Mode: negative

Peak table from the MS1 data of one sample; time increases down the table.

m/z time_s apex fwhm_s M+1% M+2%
262.857 331 9.1e0 6 - -
146.943 332 2.0e1 4 - -
825.308 332 1.9e1 5 - -
112.986 332 1.1e1 6 - -
941.325 332 5.1e0 5 - -
903.305 332 5.1e0 3 - -
677.133 333 4.8e1 16 - -
757.227 333 3.4e1 6 - -
536.317 333 1.3e1 5 - -
373.130 333 5.9e1 3 - -
757.242 333 4.6e1 6 - -
183.016 333 1.9e1 7 - -
543.167 333 1.6e1 4 - -
869.322 333 6.1e0 5 - -
262.867 334 9.0e0 3 - -
508.101 334 7.1e0 4 - -
762.280 334 7.1e0 5 - -
117.931 334 1.4e1 6 - -
133.016 335 1.1e1 4 - -
229.024 335 7.1e0 4 - -
758.252 335 1.9e1 4 - -
112.990 335 1.0e1 4 - -
137.008 336 3.5e1 4 - -
206.975 336 2.0e1 12 - -
764.282 336 5.1e0 3 - -
462.097 336 2.0e1 4 - -
480.090 336 1.1e1 4 - -
262.858 337 1.2e1 4 - -
187.859 337 8.1e0 3 - -
160.892 337 7.1e0 4 - -
100.934 338 1.6e1 5 - -
178.849 338 5.1e0 5 - -
178.980 339 1.3e1 4 - -
385.143 339 1.2e1 4 - -
795.300 339 9.1e0 4 - -
207.103 339 1.6e1 4 - -
777.283 339 1.0e1 4 - -
134.989 340 1.3e1 21 - -
797.222 340 6.1e0 5 - -
181.123 340 3.2e1 4 - -
471.166 340 1.0e1 4 - -
478.087 341 1.8e1 4 - -
387.169 341 4.0e1 2 - -
745.263 341 2.1e1 5 - -
103.921 342 1.5e1 24 - -
162.987 342 1.2e1 6 - -
543.170 343 5.2e1 6 - -
137.012 344 3.8e1 3 - -
100.932 344 1.4e1 6 - -
190.932 344 1.0e1 5 - -
462.087 344 1.0e1 5 - -
664.266 345 2.2e1 4 - -
546.111 345 1.4e1 3 - -
462.095 345 1.4e1 6 - -
183.019 345 1.4e1 4 - -
218.874 345 1.2e1 8 - -
223.062 346 5.0e1 5 - -
619.297 346 2.3e1 4 - -
734.293 346 5.1e0 4 - -
367.106 346 4.1e1 5 - -
690.099 346 3.3e1 5 - -
146.940 346 2.0e1 5 - -
789.294 347 3.0e1 5 - -
840.286 347 2.7e1 3 - -
100.936 347 1.8e1 11 - -
764.328 347 3.1e1 3 - -
861.213 347 2.3e1 5 - -
503.161 347 1.2e1 4 - -
695.095 347 1.2e1 5 - -
262.860 347 9.1e0 7 - -
206.972 348 1.7e1 3 - -
173.872 349 1.6e1 6 - -
780.314 349 1.0e1 4 - -
133.016 350 1.0e1 6 - -
101.946 350 1.0e1 8 - -
118.937 350 7.1e0 6 - -
855.273 350 8.6e0 3 - -
183.016 351 1.5e1 9 - -
835.313 351 9.1e0 3 - -
803.271 352 1.2e1 4 - -
601.221 352 7.1e0 4 - -
103.921 352 1.8e1 9 - -
467.092 352 1.4e1 3 - -
524.337 352 9.1e0 3 - -
466.113 353 3.1e1 4 - -
206.977 353 2.0e1 12 - -
190.927 353 1.2e1 6 - -
677.147 354 2.7e1 4 - -
179.110 354 1.7e1 5 - -
223.103 354 1.4e1 2 - -
524.066 355 1.2e1 4 - -
178.980 355 1.2e1 6 - -
112.986 355 7.1e0 4 - -
162.889 355 8.1e0 6 - -
567.340 355 7.1e0 4 - -
491.121 356 2.2e1 7 - -
146.939 356 1.6e1 6 - -
190.930 356 9.1e0 3 - -
573.226 356 9.1e0 4 - -
947.279 356 5.1e0 4 - -
521.333 356 4.5e1 11 - -
677.133 357 2.3e1 4 - -
432.110 357 2.1e1 3 - -
117.930 357 1.7e1 6 - -
520.329 357 4.1e1 3 - -
592.171 358 2.6e1 4 - -
960.274 358 2.5e1 4 - -
183.013 359 1.3e1 6 - -
521.120 359 1.2e1 5 - -
625.003 360 2.0e1 6 - -
162.986 360 1.3e1 3 - -
1024.133 360 3.6e1 2 - -
152.897 360 3.5e1 5 - -
873.267 360 3.3e1 3 - -
592.024 360 2.4e1 4 - -
445.828 360 8.1e0 5 - -
991.194 361 6.7e1 4 - -
546.078 361 6.3e1 5 - -
573.273 361 6.2e1 5 - -
532.031 361 6.2e1 7 - -
1022.130 361 6.0e1 5 - -
956.221 361 4.9e1 5 - -
1483.260 361 4.6e1 2 - -
1486.267 361 3.7e1 4 - -
115.923 361 2.7e1 25 - -
449.059 361 2.7e1 3 - -
580.038 361 2.5e1 6 - -
618.257 361 2.3e1 5 - -
646.963 361 1.8e1 5 - -
1502.295 361 1.8e1 3 - -
807.322 361 1.5e1 5 - -
412.989 361 1.3e1 3 - -
118.995 361 9.1e0 3 - -
571.034 361 6.2e1 7 - -
969.221 361 5.0e1 5 - -
560.065 361 2.2e1 2 - -
284.886 361 1.7e1 4 - -
162.989 361 1.4e1 5 - -
536.024 361 1.3e1 4 - -
573.032 362 4.6e1 5 - -
586.039 362 2.4e1 3 - -
1059.110 362 2.0e1 4 - -
598.030 362 1.3e1 5 - -
691.958 362 4.7e1 7 - -
341.103 362 3.6e1 4 - -
428.109 363 4.3e1 6 - -
476.332 363 4.0e1 6 - -
226.880 363 2.6e1 3 - -
538.032 363 1.4e1 3 - -
336.041 363 2.8e1 2 - -
701.961 363 1.0e1 3 - -
663.003 364 1.5e1 4 - -
487.114 364 2.3e1 3 - -
592.019 364 2.3e1 3 - -
178.978 365 1.3e1 5 - -
519.314 366 2.6e1 3 - -
603.334 366 1.0e1 7 - -
114.937 366 9.1e0 5 - -
705.359 367 6.6e0 4 - -
223.067 367 9.3e0 4 - -
1066.353 367 5.1e0 4 - -
677.133 368 2.1e1 9 - -
190.925 368 1.2e1 3 - -
129.938 368 5.1e0 6 - -
661.238 368 1.9e1 7 - -
171.104 368 1.0e1 6 - -
563.343 369 1.7e1 4 - -
134.994 369 1.4e1 8 - -
181.128 369 1.0e1 5 - -
522.335 369 1.1e1 4 - -
617.278 369 9.1e0 4 - -
144.928 370 9.1e0 4 - -
162.985 370 1.9e1 6 - -
137.011 371 3.9e1 16 - -
223.061 371 7.1e0 4 - -
887.326 371 5.1e0 3 - -
551.174 371 3.4e1 7 - -
478.101 371 3.0e1 4 - -
145.931 371 1.3e1 5 - -
789.255 372 2.8e1 5 - -
176.855 372 5.1e0 4 - -
552.188 372 1.6e1 2 - -
690.076 372 1.3e1 7 - -
112.989 372 8.1e0 5 - -
125.872 373 6.1e0 6 - -
639.166 373 6.1e0 6 - -
262.868 374 1.2e1 4 - -
171.872 374 8.7e0 5 - -
523.352 374 2.0e1 6 - -
173.870 374 1.7e1 5 - -
134.991 374 1.5e1 6 - -
178.982 375 1.4e1 7 - -
760.195 375 6.1e0 5 - -
759.255 375 5.1e0 5 - -
100.936 376 1.7e1 6 - -
619.333 376 1.5e1 5 - -
101.944 376 1.1e1 4 - -
128.932 376 6.1e0 6 - -
145.934 376 1.5e1 5 - -
190.926 376 1.2e1 8 - -
